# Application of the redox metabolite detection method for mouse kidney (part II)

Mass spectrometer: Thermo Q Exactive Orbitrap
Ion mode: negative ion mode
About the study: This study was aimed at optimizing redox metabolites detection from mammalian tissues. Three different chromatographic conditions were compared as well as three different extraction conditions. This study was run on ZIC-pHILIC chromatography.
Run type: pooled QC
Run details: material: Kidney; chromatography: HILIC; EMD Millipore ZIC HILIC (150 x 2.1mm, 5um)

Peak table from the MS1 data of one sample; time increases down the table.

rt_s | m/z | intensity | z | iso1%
300 | 488.136 | 4.2e4 | - | -
302 | 336.020 | 1.2e5 | - | -
302 | 336.073 | 8.8e4 | - | -
302 | 425.060 | 7.2e4 | - | -
302 | 159.066 | 4.8e4 | - | -
302 | 169.124 | 4.2e4 | - | -
303 | 444.090 | 1.0e5 | - | -
303 | 232.925 | 7.1e4 | - | -
303 | 156.943 | 6.9e4 | - | -
303 | 94.977 | 6.7e4 | - | -
303 | 245.078 | 6.2e4 | - | -
303 | 114.020 | 5.7e4 | - | -
303 | 144.030 | 5.6e4 | - | -
303 | 240.871 | 4.9e4 | - | -
305 | 379.101 | 1.2e5 | 1 | 18
305 | 201.023 | 7.9e4 | - | -
305 | 170.997 | 5.2e4 | - | -
305 | 238.870 | 4.3e4 | - | -
305 | 222.915 | 4.1e4 | - | -
305 | 297.917 | 3.9e4 | - | -
306 | 115.040 | 2.1e5 | - | -
306 | 221.155 | 8.6e4 | - | -
306 | 340.204 | 6.0e4 | - | -
306 | 74.991 | 5.0e4 | - | -
306 | 324.094 | 4.9e4 | - | -
306 | 234.158 | 4.7e4 | - | -
306 | 373.986 | 4.6e4 | - | -
306 | 253.144 | 3.9e4 | - | -
308 | 125.900 | 7.9e4 | - | -
308 | 113.061 | 7.5e4 | - | -
308 | 245.030 | 7.1e4 | - | -
308 | 137.024 | 5.7e4 | - | -
308 | 162.960 | 5.2e4 | - | -
308 | 225.186 | 5.1e4 | - | -
308 | 196.867 | 4.8e4 | - | -
308 | 194.869 | 4.8e4 | - | -
308 | 223.134 | 4.6e4 | - | -
308 | 229.959 | 4.2e4 | - | -
308 | 219.170 | 4.1e4 | - | -
308 | 197.958 | 3.7e4 | - | -
309 | 186.046 | 3.3e5 | - | -
309 | 794.559 | 5.2e4 | - | -
309 | 372.971 | 5.1e4 | - | -
309 | 245.114 | 4.5e4 | - | -
309 | 173.082 | 3.8e4 | - | -
311 | 103.999 | 2.5e5 | - | -
311 | 156.030 | 1.7e5 | - | -
311 | 254.698 | 1.2e5 | 3 | 31
311 | 288.986 | 1.2e5 | - | -
311 | 194.906 | 8.1e4 | - | -
311 | 262.977 | 6.3e4 | - | -
311 | 166.957 | 5.8e4 | - | -
311 | 137.967 | 4.9e4 | - | -
311 | 280.903 | 4.0e4 | - | -
312 | 236.998 | 1.1e5 | - | -
314 | 91.029 | 3.6e5 | - | -
314 | 294.179 | 1.5e5 | - | -
314 | 315.034 | 1.2e5 | - | -
314 | 136.028 | 1.1e5 | - | -
314 | 124.004 | 7.8e4 | - | -
314 | 344.036 | 7.1e4 | - | -
314 | 89.002 | 6.6e4 | - | -
314 | 110.025 | 6.5e4 | - | -
314 | 157.051 | 4.9e4 | - | -
314 | 259.921 | 3.7e4 | - | -
315 | 96.977 | 3.7e5 | - | -
315 | 146.966 | 2.0e5 | - | -
315 | 235.082 | 7.8e4 | - | -
315 | 158.017 | 6.4e4 | - | -
315 | 294.135 | 5.8e4 | - | -
315 | 236.953 | 5.7e4 | - | -
315 | 167.058 | 5.1e4 | - | -
315 | 89.034 | 5.0e4 | - | -
315 | 192.023 | 4.9e4 | - | -
315 | 89.015 | 3.7e4 | - | -
316 | 293.052 | 3.2e5 | - | -
317 | 197.006 | 3.3e5 | - | -
317 | 360.072 | 2.3e5 | 1 | 17
317 | 172.987 | 8.6e4 | - | -
317 | 188.045 | 8.2e4 | - | -
317 | 257.925 | 5.6e4 | - | -
317 | 122.025 | 5.5e4 | - | -
317 | 280.207 | 4.7e4 | - | -
318 | 220.009 | 3.6e5 | - | -
318 | 91.040 | 2.1e5 | - | -
318 | 235.954 | 1.5e5 | - | -
318 | 337.015 | 1.1e5 | - | -
318 | 302.970 | 1.0e5 | - | -
318 | 146.046 | 9.0e4 | - | -
318 | 223.964 | 7.5e4 | - | -
318 | 212.980 | 7.4e4 | - | -
318 | 270.975 | 7.1e4 | - | -
318 | 278.951 | 6.8e4 | - | -
318 | 162.023 | 6.8e4 | - | -
318 | 125.900 | 6.5e4 | - | -
318 | 219.014 | 6.3e4 | - | -
318 | 261.980 | 5.9e4 | - | -
318 | 217.035 | 5.2e4 | - | -
318 | 116.080 | 4.9e4 | - | -
318 | 188.093 | 4.7e4 | - | -
318 | 301.057 | 4.7e4 | - | -
318 | 199.098 | 4.4e4 | - | -
319 | 258.921 | 1.7e5 | - | -
320 | 401.012 | 6.2e4 | - | -
320 | 394.993 | 6.2e4 | - | -
320 | 155.071 | 5.8e4 | - | -
320 | 574.968 | 5.0e4 | 1 | 10
320 | 72.993 | 5.0e4 | - | -
320 | 245.047 | 4.0e4 | - | -
321 | 265.025 | 6.1e4 | - | -
321 | 294.055 | 4.4e4 | - | -
321 | 275.935 | 3.9e4 | - | -
323 | 89.028 | 2.1e5 | - | -
323 | 169.098 | 8.6e4 | - | -
323 | 100.961 | 6.1e4 | - | -
323 | 313.931 | 4.7e4 | - | -
323 | 321.001 | 4.0e4 | - | -
324 | 194.046 | 3.7e5 | 1 | 9
324 | 230.010 | 1.9e5 | - | -
324 | 182.989 | 7.0e4 | - | -
324 | 241.020 | 6.3e4 | - | -
324 | 162.960 | 5.5e4 | - | -
324 | 197.031 | 5.4e4 | - | -
324 | 332.992 | 4.6e4 | - | -
324 | 106.996 | 3.9e4 | - | -
326 | 298.914 | 1.2e5 | - | -
326 | 150.002 | 8.7e4 | - | -
326 | 386.973 | 6.8e4 | - | -
326 | 94.977 | 5.6e4 | - | -
326 | 163.113 | 5.2e4 | - | -
326 | 417.951 | 4.7e4 | - | -
326 | 251.004 | 3.9e4 | - | -
327 | 152.002 | 1.2e5 | - | -
327 | 396.971 | 9.8e4 | - | -
327 | 320.896 | 9.2e4 | - | -
327 | 165.997 | 6.3e4 | - | -
327 | 125.900 | 6.0e4 | - | -
327 | 179.989 | 6.0e4 | - | -
329 | 365.995 | 4.0e5 | 1 | 9
329 | 123.999 | 9.2e4 | - | -
329 | 169.087 | 7.0e4 | - | -
329 | 310.878 | 5.1e4 | - | -
330 | 221.155 | 4.9e4 | - | -
332 | 228.932 | 1.8e5 | - | -
332 | 114.936 | 1.3e5 | - | -
332 | 244.906 | 7.1e4 | - | -
332 | 360.888 | 4.3e4 | - | -
332 | 170.028 | 3.7e4 | - | -
333 | 366.987 | 2.1e5 | - | -
333 | 137.105 | 1.3e5 | - | -
333 | 253.039 | 8.6e4 | - | -
333 | 191.108 | 4.0e4 | - | -
335 | 103.015 | 1.4e5 | - | -
335 | 269.126 | 6.2e4 | - | -
335 | 275.996 | 6.0e4 | - | -
335 | 143.035 | 5.5e4 | - | -
335 | 294.904 | 5.5e4 | - | -
335 | 112.999 | 5.5e4 | - | -
335 | 122.025 | 4.6e4 | - | -
335 | 229.048 | 4.4e4 | - | -
335 | 222.915 | 4.1e4 | - | -
335 | 159.030 | 4.1e4 | - | -
335 | 387.152 | 4.0e4 | - | -
335 | 125.024 | 3.9e4 | - | -
336 | 161.046 | 1.7e5 | - | -
336 | 206.950 | 1.1e5 | - | -
336 | 220.936 | 8.1e4 | - | -
336 | 378.988 | 5.2e4 | - | -
336 | 375.023 | 4.8e4 | - | -
336 | 334.896 | 4.4e4 | - | -
336 | 127.040 | 4.3e4 | - | -
338 | 155.002 | 2.6e5 | - | -
338 | 233.030 | 8.9e4 | - | -
338 | 215.054 | 7.1e4 | - | -
338 | 224.011 | 5.4e4 | - | -
338 | 147.947 | 4.7e4 | - | -
338 | 313.138 | 3.8e4 | - | -
339 | 113.024 | 1.1e5 | - | -
339 | 354.141 | 6.9e4 | - | -
339 | 257.089 | 6.1e4 | - | -
339 | 94.977 | 5.4e4 | - | -
339 | 394.939 | 3.9e4 | - | -
341 | 155.071 | 4.5e4 | - | -
341 | 255.982 | 4.3e4 | - | -
342 | 116.035 | 2.1e5 | - | -
342 | 142.999 | 1.1e5 | - | -
342 | 125.900 | 6.9e4 | - | -
342 | 343.113 | 6.4e4 | - | -
342 | 113.061 | 4.9e4 | - | -
343 | 99.009 | 1.3e5 | - | -
343 | 190.010 | 8.5e4 | - | -
343 | 196.073 | 5.9e4 | - | -
343 | 126.905 | 5.3e4 | - | -
343 | 213.143 | 4.0e4 | - | -
343 | 194.940 | 4.0e4 | - | -
345 | 334.027 | 1.2e5 | 1 | 20
345 | 344.036 | 4.8e4 | - | -
345 | 187.098 | 4.6e4 | - | -
345 | 137.967 | 4.4e4 | - | -
345 | 191.108 | 4.3e4 | - | -
345 | 142.015 | 4.2e4 | - | -
346 | 119.035 | 3.4e5 | - | -
346 | 150.017 | 1.8e5 | - | -
346 | 330.069 | 1.7e5 | - | -
346 | 155.010 | 1.4e5 | - | -
346 | 245.039 | 1.1e5 | - | -
346 | 311.086 | 5.0e4 | - | -
346 | 168.028 | 4.8e4 | - | -
346 | 345.022 | 4.5e4 | - | -
346 | 122.033 | 4.3e4 | - | -
346 | 154.015 | 3.7e4 | - | -
348 | 144.975 | 2.0e5 | - | -
348 | 302.001 | 1.0e5 | - | -
348 | 217.083 | 9.3e4 | - | -
348 | 137.036 | 7.1e4 | - | -
348 | 213.013 | 5.7e4 | - | -
349 | 329.048 | 2.5e5 | 1 | 16
349 | 352.051 | 5.3e4 | - | -
349 | 449.025 | 4.7e4 | - | -
349 | 225.186 | 4.4e4 | - | -
349 | 293.997 | 4.3e4 | - | -
351 | 142.999 | 3.5e5 | - | -
351 | 352.089 | 2.2e5 | - | -
351 | 202.029 | 1.8e5 | - | -
351 | 161.065 | 6.5e4 | - | -
351 | 147.066 | 5.5e4 | - | -
351 | 206.047 | 5.5e4 | - | -
351 | 114.020 | 4.3e4 | - | -
351 | 123.015 | 4.2e4 | - | -
351 | 418.098 | 4.0e4 | - | -
352 | 435.013 | 4.5e4 | - | -
352 | 302.052 | 3.3e5 | - | -
352 | 395.020 | 1.1e5 | - | -
352 | 305.030 | 9.6e4 | - | -
352 | 137.024 | 8.9e4 | - | -
352 | 118.041 | 6.7e4 | - | -
352 | 579.119 | 6.3e4 | - | -
352 | 396.117 | 6.3e4 | - | -
352 | 135.026 | 6.0e4 | - | -
352 | 170.082 | 5.7e4 | - | -
352 | 470.190 | 4.8e4 | - | -
352 | 319.079 | 4.6e4 | - | -
354 | 351.056 | 2.5e5 | 1 | 11
354 | 535.154 | 1.6e5 | - | -
354 | 334.078 | 1.0e5 | 1 | 15
354 | 135.036 | 5.9e4 | - | -
354 | 202.109 | 4.5e4 | - | -
354 | 158.119 | 4.2e4 | - | -
354 | 348.092 | 3.8e4 | - | -
355 | 269.078 | 2.5e5 | - | -
355 | 283.068 | 7.6e4 | - | -
355 | 185.118 | 5.4e4 | - | -
355 | 389.012 | 5.3e4 | - | -
355 | 160.098 | 4.3e4 | - | -
357 | 96.977 | 3.4e5 | - | -
357 | 136.028 | 1.2e5 | - | -
357 | 268.070 | 1.1e5 | - | -
357 | 253.031 | 7.3e4 | - | -
357 | 303.056 | 6.2e4 | - | -
357 | 307.066 | 5.1e4 | - | -
357 | 536.157 | 4.4e4 | - | -
358 | 323.031 | 3.7e4 | - | -
358 | 557.138 | 1.2e5 | - | -
358 | 441.090 | 7.9e4 | - | -
358 | 125.900 | 6.4e4 | - | -
358 | 100.053 | 4.3e4 | - | -
358 | 203.020 | 4.1e4 | - | -
358 | 141.056 | 3.8e4 | - | -
360 | 165.032 | 2.3e5 | - | -
360 | 201.113 | 1.5e5 | - | -
360 | 157.051 | 7.6e4 | - | -
360 | 244.094 | 6.7e4 | - | -
360 | 135.026 | 5.9e4 | - | -
360 | 255.032 | 5.5e4 | - | -
360 | 512.099 | 4.8e4 | - | -
360 | 175.018 | 4.6e4 | - | -
360 | 172.970 | 4.6e4 | - | -
360 | 191.039 | 4.1e4 | - | -
360 | 141.019 | 3.7e4 | - | -
361 | 384.153 | 7.3e4 | - | -
361 | 406.135 | 1.4e5 | 1 | 18
361 | 429.152 | 7.0e4 | 1 | 11
361 | 88.988 | 6.2e4 | - | -
361 | 463.072 | 4.7e4 | - | -
361 | 170.028 | 3.8e4 | - | -
363 | 85.030 | 3.8e5 | - | -
363 | 124.988 | 7.2e4 | - | -
363 | 240.047 | 5.7e4 | - | -
363 | 183.103 | 5.1e4 | - | -
363 | 88.040 | 4.7e4 | - | -
363 | 131.071 | 4.4e4 | - | -
363 | 131.024 | 3.7e4 | - | -
364 | 394.057 | 1.7e5 | - | -
364 | 376.046 | 1.4e5 | - | -
364 | 485.203 | 6.6e4 | - | -
364 | 188.093 | 4.2e4 | - | -
364 | 184.961 | 3.7e4 | - | -
366 | 99.009 | 3.5e5 | - | -
366 | 255.019 | 2.1e5 | - | -
366 | 135.045 | 5.9e4 | - | -
366 | 228.000 | 5.6e4 | - | -
366 | 208.986 | 5.5e4 | - | -
366 | 134.082 | 3.8e4 | - | -
367 | 112.988 | 4.0e5 | - | -
367 | 175.025 | 1.6e5 | - | -
367 | 102.020 | 1.1e5 | - | -
367 | 127.004 | 1.1e5 | - | -
367 | 126.020 | 9.5e4 | - | -
367 | 163.025 | 9.1e4 | - | -
367 | 116.934 | 6.2e4 | - | -
367 | 169.087 | 5.1e4 | - | -
367 | 168.050 | 3.7e4 | - | -
368 | 340.071 | 1.2e5 | - | -
369 | 187.072 | 3.3e5 | 1 | 8
369 | 144.030 | 1.9e5 | - | -
369 | 336.057 | 1.4e5 | 1 | 21
369 | 186.017 | 1.4e5 | - | -
369 | 83.014 | 1.2e5 | - | -
369 | 364.053 | 1.0e5 | 1 | 21
369 | 322.060 | 8.4e4 | - | -
369 | 125.900 | 5.7e4 | - | -
369 | 251.516 | 4.8e4 | - | -
369 | 133.014 | 4.6e4 | - | -
369 | 107.050 | 3.7e4 | - | -
370 | 256.020 | 7.6e4 | - | -
370 | 383.047 | 2.9e5 | 1 | 15
370 | 379.052 | 2.5e5 | 1 | 23
370 | 141.092 | 5.7e4 | - | -
371 | 361.042 | 6.2e4 | - | -
372 | 365.037 | 2.1e5 | - | -
372 | 146.046 | 1.3e5 | - | -
372 | 232.925 | 1.2e5 | - | -
372 | 194.991 | 1.2e5 | - | -
372 | 317.019 | 9.9e4 | - | -
372 | 169.014 | 9.5e4 | - | -
372 | 159.030 | 8.0e4 | - | -
372 | 154.058 | 7.3e4 | - | -
372 | 145.123 | 5.4e4 | - | -
372 | 146.025 | 5.0e4 | - | -
372 | 127.076 | 4.8e4 | - | -
372 | 338.073 | 4.3e4 | - | -
372 | 148.033 | 3.9e4 | - | -
373 | 254.698 | 1.8e5 | - | -
373 | 340.104 | 5.8e4 | - | -
373 | 225.065 | 5.8e4 | - | -
373 | 229.959 | 4.2e4 | - | -
374 | 479.044 | 1.2e5 | - | -
375 | 96.977 | 2.8e5 | - | -
375 | 305.045 | 1.2e5 | 1 | 15
375 | 432.085 | 1.1e5 | 2 | 37
375 | 504.039 | 1.0e5 | - | -
376 | 154.999 | 2.2e5 | - | -
376 | 228.993 | 2.1e5 | 1 | 8
376 | 237.008 | 5.1e4 | - | -
376 | 128.997 | 4.2e4 | - | -
378 | 172.025 | 2.5e5 | - | -
378 | 189.040 | 1.6e5 | - | -
378 | 161.009 | 1.2e5 | - | -
378 | 249.055 | 4.8e4 | - | -
378 | 154.015 | 4.1e4 | - | -
379 | 359.002 | 6.9e4 | - | -
379 | 119.035 | 2.6e5 | - | -
379 | 114.936 | 9.8e4 | - | -
379 | 169.087 | 5.2e4 | - | -
379 | 194.082 | 4.0e4 | - | -
382 | 337.045 | 3.2e5 | 1 | 10
382 | 131.071 | 4.2e4 | - | -
384 | 377.050 | 1.5e5 | - | -
384 | 125.900 | 6.1e4 | - | -
385 | 96.977 | 3.1e5 | - | -
385 | 135.945 | 3.1e5 | - | -
385 | 143.035 | 4.9e4 | - | -
387 | 199.098 | 6.7e4 | - | -
388 | 122.968 | 3.0e5 | - | -
388 | 188.093 | 4.9e4 | - | -
388 | 257.925 | 4.6e4 | - | -
390 | 136.040 | 1.3e5 | - | -
390 | 154.051 | 5.8e4 | - | -
390 | 146.966 | 4.0e4 | - | -
391 | 207.004 | 1.1e5 | - | -
391 | 194.906 | 4.2e4 | - | -
393 | 155.046 | 1.0e5 | - | -
393 | 246.996 | 4.8e4 | - | -
394 | 135.031 | 1.5e5 | - | -
394 | 114.936 | 8.4e4 | - | -
394 | 421.183 | 6.6e4 | - | -
394 | 128.997 | 4.5e4 | - | -
394 | 74.991 | 4.2e4 | - | -
394 | 172.143 | 4.1e4 | - | -
394 | 221.067 | 4.0e4 | - | -
396 | 111.009 | 2.6e5 | - | -
396 | 372.971 | 7.6e4 | - | -
396 | 242.078 | 6.8e4 | - | -
396 | 417.572 | 4.1e4 | 2 | 53
397 | 75.009 | 3.2e5 | - | -
397 | 189.088 | 1.0e5 | - | -
397 | 294.904 | 8.4e4 | - | -
397 | 283.078 | 7.4e4 | - | -
397 | 217.108 | 7.2e4 | - | -
397 | 125.900 | 4.8e4 | - | -
